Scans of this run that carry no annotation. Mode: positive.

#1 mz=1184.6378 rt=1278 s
m/e	158.9648	226.9525	600.8070	601.3094	1184.6395
Abund	6	17	10	8	1000

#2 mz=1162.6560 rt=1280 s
m/e	189.1033	226.9522	288.1354	334.1774	348.1933	351.2291	405.2148	450.2983	464.3135	465.2511	465.3164	468.3086	479.2667	482.3231	566.2996	580.3143	582.2730	611.3823	681.3413	695.3575	696.3619	698.4128	699.3530	713.3669	758.4511	782.3884	796.4067	812.4364	813.4391	815.4713	829.4859	913.4833	914.4872	915.4892	1144.6453	1162.6577
Abund	130	438	169	259	236	179	136	436	547	173	167	221	205	208	271	244	263	145	298	253	145	130	272	205	150	187	191	409	221	142	152	1000	619	201	140	967

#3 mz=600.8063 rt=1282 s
m/e	160.0765	181.1595	189.1030	308.2234	339.2912	351.2285	420.2237	431.1858	436.2189	436.7209	438.1938	443.2274	443.7293	487.7277	488.2289	536.2664	540.4645	542.2669	544.2649	544.7659	545.2676	545.7679	551.2718	551.7740	552.2758	552.4426	585.8028	586.3033	600.8072
Abund	87	190	382	80	124	65	68	66	246	101	62	320	118	290	167	70	88	68	831	539	206	61	943	562	231	88	79	80	1000

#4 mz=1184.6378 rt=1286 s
m/e	158.9648	216.9245	226.9523	227.9565	288.9220	294.9401	313.2755	353.2677	354.2718	362.9292	430.9154	436.2850	437.2062	438.2082	454.2954	455.2979	476.2769	477.2787	485.3266	498.2583	499.2592	505.1949	566.2476	573.1821	862.3488	1182.6260	1184.6387
Abund	37	5	144	5	6	8	14	31	10	8	5	9	34	6	26	7	33	9	6	46	13	7	5	13	12	9	1000

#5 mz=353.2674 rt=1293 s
m/e	121.1019	131.0852	135.1163	136.9312	147.1187	149.1330	161.1331	163.1492	164.9903	166.1356	172.9523	175.1481	187.1474	190.9674	192.9571	215.9938	220.9349	228.9793	231.0214	242.9225	243.1479	261.2204	264.9376	277.0975	278.9294	300.9553	308.2957	310.3107	316.9283	326.9921	341.2363	351.0921	351.1836	351.2530	353.2668
Abund	83	81	128	105	79	119	77	124	74	103	80	80	91	74	111	64	186	137	128	64	64	61	65	68	62	106	61	171	72	157	68	106	115	75	1000

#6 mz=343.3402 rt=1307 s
m/e	113.0781	120.9665	125.1327	127.0943	129.1095	139.1485	141.1096	143.1254	145.1043	147.1199	157.1416	161.1361	175.1525	189.1675	193.0020	203.1832	211.0130	217.1985	225.0287	229.0233	231.2150	245.2310	259.2459	273.2625	281.1797	299.0624	299.1902	299.2786	300.1939	311.1898	317.2011	318.2047	319.2342	329.3246	331.2333	341.2678
Abund	109	71	86	374	106	45	86	91	86	107	54	174	131	134	49	98	168	100	120	72	105	79	120	39	267	88	863	42	101	57	1000	135	182	108	59	54

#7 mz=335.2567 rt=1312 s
m/e	125.0714	149.0269	162.9754	166.1338	176.9890	190.9693	195.0005	198.9948	213.0110	217.0062	226.0442	231.0219	240.9608	265.2021	283.2129	287.1978	288.1998	299.1914	300.1943	301.2245	303.1822	303.2180	304.2207	305.2180	311.1924	317.1999	318.2072	319.1952	319.2341	320.2004	320.2373	321.2294	322.2313	323.2285	333.1525	335.2575
Abund	360	56	38	51	38	49	47	47	72	34	66	54	34	64	61	182	59	60	63	54	45	198	67	37	45	61	40	334	497	47	163	1000	255	158	87	629

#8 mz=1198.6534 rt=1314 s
m/e	226.9525	353.2673	874.3509	875.3536	876.3508	877.3532	878.3578	1198.6548
Abund	26	11	435	183	238	66	9	1000

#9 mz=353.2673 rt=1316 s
m/e	112.0283	121.1016	131.0016	135.1169	149.0118	223.0500	287.1964	295.1974	303.2170	313.2066	314.2100	317.1986	319.1953	320.1991	321.1978	321.2276	322.2319	323.2291	324.2314	324.3275	325.3301	331.2161	337.2061	338.2090	338.3444	339.2109	341.1984	353.2674
Abund	12	19	42	15	21	21	38	12	13	36	18	10	229	40	10	61	38	43	11	194	25	24	471	114	32	23	11	1000

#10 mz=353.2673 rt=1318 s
m/e	112.0282	121.1015	131.0019	135.1162	149.0129	223.0498	295.1952	305.2163	313.2062	314.2095	315.2136	317.1986	319.1958	320.1986	321.2285	322.2311	323.2291	324.3272	325.3307	331.2167	332.2202	337.2063	338.2092	338.3427	339.2138	341.1982	353.2677
Abund	16	14	46	14	21	36	14	8	73	27	7	13	128	37	29	16	20	99	13	55	19	355	78	14	10	13	1000

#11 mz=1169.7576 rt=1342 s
m/e	158.9647	216.9239	226.9523	227.9545	256.9629	288.9232	294.9384	353.2672	362.9285	417.2770	430.9159	524.2754	862.3541	863.3481	864.3491	1167.7446	1169.7584
Abund	168	28	562	24	14	13	16	15	46	23	22	11	24	15	17	40	1000

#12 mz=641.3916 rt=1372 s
m/e	109.0286	109.1015	119.0345	127.0393	127.1121	128.0427	128.1157	133.0502	135.0299	149.0455	151.0244	155.1434	167.0558	169.0334	225.1135	253.1446	271.1559	290.2128	308.2231	313.2753	317.2100	318.2136	319.2257	329.3246	330.3275	339.2905	349.2360	350.2396	363.1798	364.2494	382.2610	397.2604	398.2637	463.2135	625.4109	639.4256
Abund	72	55	67	787	1000	57	96	64	43	110	28	86	45	27	32	94	25	58	38	70	200	42	29	129	36	99	159	25	28	40	28	80	27	50	40	34

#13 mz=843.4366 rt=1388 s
m/e	127.0394	127.1116	155.1431	158.9647	184.0746	226.9524	238.1927	277.2176	288.9221	299.1861	373.2698	394.1628	417.1797	477.3677	503.3839	504.3873	505.3915	563.3586	569.3426	623.3673	663.3743	671.2910	681.3841	682.3871	683.3882	699.3217	725.4099	726.4125	743.4213	759.3820	841.5465	841.5796	843.4371
Abund	14	18	17	30	31	50	11	13	16	11	10	11	10	11	311	97	19	16	11	11	20	25	136	62	12	18	46	18	18	9	15	28	1000

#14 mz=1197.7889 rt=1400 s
m/e	158.9648	226.9525	362.9282	437.1875	481.4033	503.3835	504.3868	547.3602	569.3424	717.5168	915.4933	1135.7170	1197.7906
Abund	17	56	5	15	5	16	6	5	6	8	7	5	1000

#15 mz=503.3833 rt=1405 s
m/e	135.0659	149.0690	151.0845	151.0972	180.1001	181.0956	182.0986	205.0959	206.1030	211.0949	220.1706	221.1739	225.1109	226.1136	235.1058	237.1220	238.1812	239.1844	249.1217	301.2126	318.2414	373.2467	388.3200	389.3244	417.3586	430.3674	471.3571	472.3628	473.3727	501.3728	503.3836
Abund	13	43	19	23	16	166	13	11	15	12	350	58	58	8	10	54	88	12	10	20	10	7	51	16	23	9	17	8	25	13	1000

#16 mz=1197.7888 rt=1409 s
m/e	158.9642	226.9525	277.2167	293.2113	301.2124	302.2158	369.2003	417.1813	427.1583	437.1885	438.1917	445.1755	487.1872	499.1581	519.1755	579.4348	583.4211	647.4223	648.4241	709.3947	745.4305	746.4365	799.4880	800.4888	857.6540	858.6628	867.4415	876.3675	877.3663	878.3680	879.3654	919.6251	920.6324	947.4879	1129.8652	1197.7909
Abund	30	90	14	15	162	17	29	16	17	126	24	27	14	13	16	35	17	89	42	21	32	15	19	15	32	28	18	147	72	75	28	19	20	25	20	1000

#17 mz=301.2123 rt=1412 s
m/e	126.1021	146.9775	161.0249	162.0262	163.0217	164.9887	176.9899	190.9702	195.0006	201.0807	208.9788	213.0119	222.9952	226.9904	228.9480	229.0238	231.0222	241.0068	271.2646	272.2671	285.0289	295.1959	298.3479	299.1876	299.3509	301.2128
Abund	20	20	1000	131	71	21	61	27	30	27	54	55	24	45	21	21	84	68	136	23	21	30	35	21	40	573

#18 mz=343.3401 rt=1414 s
m/e	127.0941	161.1364	189.1678	279.2181	295.1956	296.1991	297.2294	313.2062	314.2097	315.2121	315.2397	317.1991	331.2168	332.2204	333.2210	333.2500	334.2526	335.2487
Abund	51	23	20	28	256	66	28	1000	238	28	21	25	688	172	21	194	60	28

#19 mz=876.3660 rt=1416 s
m/e	155.1437	299.1865	417.3105	418.3134	436.0407	482.0465	483.0496	484.0459	485.0490	876.3669
Abund	13	20	32	8	8	135	28	83	17	1000

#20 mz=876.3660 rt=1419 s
m/e	155.1435	299.1867	417.3105	418.3136	436.0413	482.0467	483.0498	484.0461	485.0489	876.3672
Abund	5	7	33	8	8	133	28	83	15	1000

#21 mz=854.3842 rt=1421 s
m/e	145.0977	171.0770	395.3283	396.3318	414.0590	415.0620	416.0584	417.0612	442.0541	443.0569	444.0533	445.0566	460.0645	461.0677	462.0639	463.0670	464.0694	826.3903	827.3930	828.3904	854.3853
Abund	51	29	164	44	350	71	222	42	245	51	167	33	1000	208	674	135	22	46	22	36	996

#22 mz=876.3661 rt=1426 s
m/e	417.3104	418.3141	436.0412	482.0469	483.0502	484.0462	485.0490	599.3063	613.3221	876.3676
Abund	35	9	9	139	29	87	17	6	6	1000

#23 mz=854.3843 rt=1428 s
m/e	145.0976	171.0773	385.0736	394.1624	395.3282	396.3315	414.0590	415.0621	416.0584	417.0611	432.0861	442.0538	443.0572	444.0537	445.0565	460.0646	461.0677	462.0640	463.0669	464.0690	695.4005	696.4047	739.4258	826.3903	827.3928	828.3918	852.5123	854.3850
Abund	56	28	21	28	159	42	339	65	212	39	37	236	49	158	35	1000	211	679	132	22	107	37	30	43	21	35	35	950

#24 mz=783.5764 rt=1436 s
m/e	301.1421	393.2987	394.3023	395.3051	413.2675	414.2710	415.2739
Abund	25	1000	254	40	511	139	22

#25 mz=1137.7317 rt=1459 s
m/e	158.9650	226.9525	1137.7338
Abund	7	27	1000

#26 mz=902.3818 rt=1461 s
m/e	127.1119	158.9649	226.9524	289.1654	325.2023	436.0409	443.3257	444.3298	482.0467	483.0500	484.0460	485.0494	523.3622	545.3447	902.3829
Abund	9	6	13	8	5	8	34	9	115	24	73	14	14	5	1000

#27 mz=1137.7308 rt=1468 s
m/e	158.9647	226.9521	227.9564	288.9231	362.9274	523.3616	524.3637	545.3442	546.3473	613.3320	634.4737	635.4179	637.4630	643.4208	643.4547	645.4075	645.4697	673.4890	674.4947	681.3185	689.4976	705.5164	769.4346	770.4418	902.3842	1135.7162	1137.7325
Abund	28	98	5	9	11	27	8	44	12	7	5	7	8	8	9	10	10	13	7	5	6	7	12	7	5	26	1000

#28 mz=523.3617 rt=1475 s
m/e	125.0964	171.1022	189.1120	196.1341	211.0947	212.0989	227.1285	229.0930	232.1551	245.1398	247.1038	267.1213	268.1244	285.1194	286.1214	313.2751	314.2782	339.2904	448.4274	488.4680	489.4710	492.3675	520.3704	520.4916	521.3467	521.3816	521.4449	523.3619
Abund	5	8	6	10	111	9	15	8	7	16	15	49	7	28	7	42	8	14	6	17	6	5	11	7	10	29	15	1000

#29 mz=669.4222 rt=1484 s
m/e	109.0286	109.1014	127.0392	127.1120	128.0425	128.1154	137.1329	155.1435	156.1468	253.1444	317.2097	318.2133	319.2249	373.2361	374.2395	375.2516	425.2915	426.2949	667.4563
Abund	47	53	572	1000	39	100	22	221	23	89	195	38	32	105	25	44	87	21	300

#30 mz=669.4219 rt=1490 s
m/e	109.0285	109.1013	127.0392	127.1120	128.0426	128.1154	137.1328	155.1434	156.1469	253.1441	281.1761	317.2097	318.2133	319.2249	373.2361	374.2395	375.2517	425.2914	426.2942	667.4564
Abund	50	54	667	1000	46	97	27	252	30	79	23	278	52	29	147	33	47	90	27	744

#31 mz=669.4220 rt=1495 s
m/e	109.0286	109.1013	127.0392	127.1120	128.0425	128.1154	137.1328	155.1435	156.1469	225.1130	253.1446	281.1757	317.2098	318.2131	319.2247	373.2360	374.2395	375.2507	425.2908	453.3227	667.4564
Abund	50	31	596	582	38	53	34	306	33	40	45	34	301	70	27	163	36	40	47	33	1000

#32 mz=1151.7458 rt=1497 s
m/e	226.9523	549.3770	667.3737	871.4675	1149.7330	1151.7477
Abund	7	5	6	7	26	1000

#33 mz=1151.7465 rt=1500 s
m/e	158.9648	226.9521	381.2977	667.3745	771.4537	871.4678	1149.7330	1151.7484
Abund	7	27	6	6	5	11	30	1000

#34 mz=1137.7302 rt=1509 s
m/e	158.9647	226.9524	362.9277	578.4413	591.3879	592.3901	771.4525	772.4553	773.4561	1137.7328
Abund	13	57	6	12	13	6	133	56	12	1000

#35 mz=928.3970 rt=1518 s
m/e	158.9648	226.9525	277.2178	288.9230	308.2234	309.2272	439.2374	469.3423	470.3458	473.2019	482.0459	483.0505	484.0462	485.0503	505.4001	506.4025	521.3829	667.3763	671.4874	771.4539	772.4555	774.5901	775.5942	814.6211	815.6274	896.7021	901.4502	914.7095	915.7137	925.6315	926.6296	926.7132	928.3986
Abund	23	60	15	8	55	11	10	49	12	9	153	36	83	16	37	14	20	14	9	24	10	25	11	28	13	10	8	32	19	8	9	11	1000

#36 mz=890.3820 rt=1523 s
m/e	127.1122	158.9647	226.9528	288.9225	431.3260	432.3290	436.0401	447.0723	482.0464	483.0497	484.0457	485.0489	505.3994	506.4026	507.4052	599.3055	814.5865	815.5898	816.5906	887.4926	887.6769	888.4946	888.6797	890.3828
Abund	7	9	17	6	33	10	7	8	148	32	96	18	85	30	6	7	16	15	6	14	9	7	12	1000

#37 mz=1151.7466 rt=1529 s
m/e	505.3992	665.4979	666.5014	1151.7484
Abund	5	7	8	1000

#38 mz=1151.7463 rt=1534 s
m/e	1151.7483	1152.1394
Abund	1000	8

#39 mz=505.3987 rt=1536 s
m/e	123.0657	135.0659	149.0689	151.0847	151.0971	180.1001	181.0955	182.0987	194.1160	205.0955	206.1032	235.1064	237.1219	238.1251	249.1219	390.3358	391.3391	419.3753	432.3828	446.2603	457.3787	473.3731	474.3787	475.3882	476.3924	505.3994
Abund	7	14	40	19	37	26	153	13	7	11	15	11	50	6	11	51	13	7	9	8	5	15	7	22	6	1000

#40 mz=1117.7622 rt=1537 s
m/e	226.9524	665.4978	1117.7640
Abund	20	5	1000

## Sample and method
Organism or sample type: Nocardia
MS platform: maXis
Preparation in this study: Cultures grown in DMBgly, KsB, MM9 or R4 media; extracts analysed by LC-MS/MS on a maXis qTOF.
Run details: strain: IFM0406
Project: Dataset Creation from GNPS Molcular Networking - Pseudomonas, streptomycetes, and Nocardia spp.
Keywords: paired omics, Pseudomonas, Nocardia, Streptomycetes
